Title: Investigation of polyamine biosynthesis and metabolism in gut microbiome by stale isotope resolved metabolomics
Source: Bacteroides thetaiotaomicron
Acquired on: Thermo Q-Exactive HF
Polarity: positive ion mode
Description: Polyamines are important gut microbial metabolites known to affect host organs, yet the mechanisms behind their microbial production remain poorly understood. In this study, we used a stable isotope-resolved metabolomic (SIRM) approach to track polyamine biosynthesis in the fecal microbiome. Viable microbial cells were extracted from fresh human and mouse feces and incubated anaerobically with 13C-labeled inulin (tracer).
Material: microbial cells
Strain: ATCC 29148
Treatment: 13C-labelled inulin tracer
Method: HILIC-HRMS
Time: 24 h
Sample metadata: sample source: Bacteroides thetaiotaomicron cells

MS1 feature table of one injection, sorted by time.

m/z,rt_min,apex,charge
84.0813,17.53,5.3e5,-
128.0707,17.53,4.1e5,-
112.0872,17.54,2.2e5,-
59.0611,17.55,2.9e6,-
74.0970,17.56,4.1e5,-
86.0605,17.56,2.3e5,-
116.0709,17.57,4.7e5,-
59.0611,17.58,3.1e6,-
101.0794,17.58,4.7e5,-
128.0707,17.58,3.7e5,-
113.1076,17.58,4.0e5,-
84.0813,17.59,4.6e5,-
74.0970,17.59,4.4e5,-
59.0611,17.63,2.8e6,-
130.1591,17.64,4.3e5,-
114.0916,17.65,6.5e5,-
59.0612,17.66,2.8e6,-
60.0451,17.66,2.4e5,-
59.0611,17.68,2.8e6,-
133.0972,17.71,1.1e6,-
74.0970,17.73,3.8e5,-
130.0863,17.73,3.0e5,-
59.0611,17.74,2.7e6,-
116.0708,17.74,5.0e5,-
74.0970,17.75,4.2e5,-
59.0611,17.76,2.9e6,-
84.0813,17.76,3.8e5,-
59.0611,17.77,2.4e6,-
114.0916,17.77,6.1e5,-
128.0707,17.78,2.7e5,-
74.0970,17.79,4.2e5,-
128.0707,17.80,3.1e5,-
59.0611,17.81,2.7e6,-
104.0709,17.81,2.2e6,-
74.0970,17.81,3.9e5,-
84.0813,17.81,3.9e5,-
131.0816,17.81,2.9e5,-
86.0605,17.81,2.4e5,1
130.0863,17.82,2.7e5,-
114.0916,17.83,6.4e5,-
84.0813,17.83,3.7e5,-
101.0798,17.84,4.1e5,-
59.0611,17.86,2.8e6,-
116.0708,17.89,5.3e5,-
89.0795,17.89,3.1e5,-
59.0611,17.90,2.5e6,-
133.0972,17.91,1.1e6,-
103.1314,17.91,2.7e5,-
309.1653,17.91,2.3e5,-
84.0813,17.92,3.6e5,-
128.0707,17.92,2.8e5,-
101.0794,17.92,4.5e5,-
74.0970,17.92,4.1e5,-
128.0707,17.95,2.5e5,-
84.0813,17.96,3.0e5,-
59.0611,17.98,2.7e6,-
114.0916,17.98,6.3e5,-
116.0708,17.98,5.2e5,-
84.0813,17.98,3.6e5,-
128.0707,17.98,2.6e5,-
114.0918,17.99,6.1e5,-
59.0611,18.00,2.4e6,-
59.0611,18.02,2.6e6,-
147.5872,18.02,1.2e6,-
131.0815,18.02,2.7e5,-
59.0612,18.03,2.6e6,-
74.0970,18.03,4.0e5,-
294.1670,18.04,9.5e5,-
111.0919,18.04,3.9e5,-
132.1132,18.04,2.9e5,-
130.0975,18.04,2.3e5,1
114.0916,18.05,5.7e5,-
59.0611,18.07,2.5e6,-
59.0611,18.08,2.6e6,-
84.0813,18.08,3.3e5,-
131.0815,18.09,2.5e5,-
130.0863,18.09,2.3e5,-
84.0813,18.10,2.8e5,-
74.0970,18.11,3.9e5,-
59.0611,18.12,2.8e6,-
114.0916,18.12,6.1e5,-
84.0813,18.12,3.2e5,-
133.0972,18.12,9.6e5,-
131.0815,18.12,2.7e5,-
130.0976,18.13,2.2e5,-
101.0794,18.13,4.5e5,-
147.1128,18.14,1.2e6,-
114.0916,18.14,6.0e5,-
84.0813,18.16,2.9e5,-
74.0970,18.17,4.0e5,-
59.0611,18.17,2.6e6,-
147.1127,18.19,1.2e6,-
133.0972,18.19,1.0e6,-
130.0863,18.19,2.3e5,-
130.0975,18.19,2.2e5,-
111.0919,18.20,3.9e5,-
114.0916,18.20,6.2e5,-
59.0611,18.23,2.5e6,-
74.0970,18.24,4.1e5,-
59.0611,18.24,2.5e6,-
59.0612,18.25,2.1e6,-
101.0798,18.27,4.3e5,-
114.0916,18.28,6.1e5,-
59.0611,18.29,2.4e6,-
147.1127,18.29,1.1e6,-
103.1315,18.29,2.4e5,-
59.0611,18.30,2.3e6,-
116.0708,18.30,4.7e5,-
114.0916,18.31,5.9e5,-
147.1127,18.32,1.2e6,-
84.0813,18.32,2.7e5,-
103.1314,18.33,2.9e5,-
59.0611,18.33,2.5e6,-
101.0794,18.34,4.6e5,-
59.0610,18.36,2.1e6,-
59.0611,18.36,2.4e6,-
74.0970,18.36,4.2e5,-
116.0710,18.38,4.2e5,-
59.0611,18.38,2.6e6,-
116.0708,18.38,4.7e5,-
111.0919,18.38,4.1e5,-
130.1591,18.38,4.0e5,-
130.0975,18.38,2.5e5,-
86.0605,18.38,2.2e5,-
114.0915,18.39,6.3e5,-
131.0815,18.39,2.9e5,-
59.0611,18.40,2.5e6,-
114.0915,18.44,6.1e5,-
74.0970,18.44,4.3e5,-
130.0975,18.44,2.4e5,-
59.0611,18.44,2.4e6,-
147.1127,18.44,1.1e6,-
116.0708,18.44,4.5e5,-
59.0611,18.48,2.4e6,-
59.0611,18.49,2.4e6,-
145.1083,18.49,7.9e5,-
114.0915,18.49,6.1e5,-
116.0708,18.49,4.6e5,-
74.0970,18.49,4.1e5,-
84.0813,18.49,2.3e5,-
111.0919,18.51,3.8e5,-
84.0813,18.51,2.6e5,-
59.0611,18.52,2.2e6,-
59.0611,18.55,2.4e6,-
86.0605,18.55,2.3e5,-
147.1127,18.57,1.0e6,-
114.0915,18.57,6.0e5,-
59.0611,18.58,2.4e6,-
116.0708,18.59,4.0e5,-
145.1083,18.61,1.1e6,-
147.1127,18.61,1.0e6,-
86.0605,18.61,2.4e5,-
84.0813,18.61,2.4e5,-
130.0975,18.61,2.8e5,-
59.0611,18.65,2.3e6,-
104.0710,18.67,1.8e6,-
59.0611,18.68,2.4e6,-
145.1083,18.68,1.1e6,-
130.0975,18.68,3.0e5,-
116.0708,18.70,4.4e5,-
74.0970,18.70,4.4e5,-
131.0815,18.70,2.8e5,-
86.0605,18.70,2.4e5,-
145.1083,18.70,1.2e6,1
133.0972,18.70,8.6e5,-
113.1076,18.70,4.5e5,-
284.1966,18.70,4.0e5,-
147.1127,18.71,9.7e5,-
114.0916,18.71,6.0e5,-
86.0605,18.73,2.3e5,-
101.0797,18.73,4.4e5,-
59.0610,18.74,2.1e6,-
130.0975,18.77,3.5e5,-
84.0813,18.77,2.3e5,-
130.1591,18.78,3.7e5,-
133.0972,18.79,7.8e5,-
59.0611,18.81,2.3e6,-
59.0611,18.81,1.9e6,-
130.0975,18.82,3.7e5,-
86.0605,18.82,2.3e5,-
59.0611,18.84,2.3e6,-
116.0708,18.84,4.1e5,-
114.0915,18.87,5.4e5,-
116.0708,18.88,4.1e5,-
59.0611,18.90,2.3e6,-
130.0975,18.90,4.1e5,-
74.0970,18.90,4.1e5,-
86.0605,18.90,2.2e5,-
114.0916,18.92,5.7e5,-
133.0973,18.93,7.7e5,-
116.0708,18.93,3.9e5,-
59.0611,18.93,2.1e6,-
103.1319,18.94,2.3e5,-
59.0611,18.96,2.1e6,-
89.0795,18.97,3.0e5,-
131.0815,18.97,2.6e5,-
130.1591,18.97,3.7e5,-
114.0916,18.99,5.7e5,-
59.0611,18.99,2.2e6,-
133.0972,18.99,7.5e5,-
